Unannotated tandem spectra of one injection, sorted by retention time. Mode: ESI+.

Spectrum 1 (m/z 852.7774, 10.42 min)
strong (>30%): 852.777
medium (5-30%): 551.490 552.500 553.504 554.510 555.517 576.503 577.510 578.508 579.513
weak (<5%): 265.238 550.489 575.490 575.504 580.532 581.264 581.526 606.542 817.655 835.662 835.677 835.740

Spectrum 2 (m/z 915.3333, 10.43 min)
strong (>30%): 610.870 611.877 612.883 915.327
medium (5-30%): 609.865 613.889
weak (<5%): 614.892 912.388

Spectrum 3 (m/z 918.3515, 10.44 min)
strong (>30%): 612.883 613.888 614.897 918.345
medium (5-30%): 611.908 915.396
weak (<5%): 615.514 615.894

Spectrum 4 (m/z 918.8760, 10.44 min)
strong (>30%): 613.888 614.893
medium (5-30%): 612.884
weak (<5%): 88.113 615.898

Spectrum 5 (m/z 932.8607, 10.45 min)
strong (>30%): 932.857
medium (5-30%): 102.128
weak (<5%): 60.083 74.098 88.113 369.359 650.652 897.722 929.750 929.884

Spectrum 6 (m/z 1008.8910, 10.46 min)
strong (>30%): 1008.892
medium (5-30%): 102.128 874.779
weak (<5%): 60.085 88.116 369.341 575.506 577.515 601.507 991.805

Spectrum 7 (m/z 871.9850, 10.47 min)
strong (>30%): 369.356 551.493 575.503 599.523 615.482 784.595
medium (5-30%): 287.242 313.274 589.483 599.493 600.496 601.509 784.561 854.744 855.760

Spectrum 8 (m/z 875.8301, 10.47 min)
strong (>30%): 575.499 576.502 577.514 578.517 601.514 602.518 858.757
medium (5-30%): 263.236 603.535 604.533 840.747 872.971
weak (<5%): 239.237 245.225 264.240 265.252 266.255 313.274 314.276 339.288 574.487 600.585

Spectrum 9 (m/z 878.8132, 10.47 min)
strong (>30%): 576.503 577.508 578.513 579.518 580.525 581.530 602.516 603.523 604.527 605.530
medium (5-30%): 575.499 601.509 861.764
weak (<5%): 264.241 265.248 843.752 858.758

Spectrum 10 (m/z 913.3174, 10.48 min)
strong (>30%): 608.859 609.865 610.871 913.317
medium (5-30%): 611.877 612.883 613.890
weak (<5%): 591.534 592.539 607.849 614.893 894.850 905.758 910.374

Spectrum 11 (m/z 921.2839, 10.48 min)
strong (>30%): 614.894 615.897 616.900
medium (5-30%): 613.888
weak (<5%): 617.903

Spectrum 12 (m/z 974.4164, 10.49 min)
strong (>30%): 974.405
medium (5-30%): 74.099 369.355 627.540 629.534 661.608 957.825
weak (<5%): 75.100 88.113 102.130 287.227 312.253 589.485 602.536 653.506 653.571 673.524 701.597 868.823 957.631 957.853 958.835

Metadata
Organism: Rattus norvegicus
Sample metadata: treatment: ad libitum feeding; material: plasma; method: reversed phase LC-QTOF; time: 52 weeks of diet; feeding state: Fast; genotype: low capacity runner
Dataset: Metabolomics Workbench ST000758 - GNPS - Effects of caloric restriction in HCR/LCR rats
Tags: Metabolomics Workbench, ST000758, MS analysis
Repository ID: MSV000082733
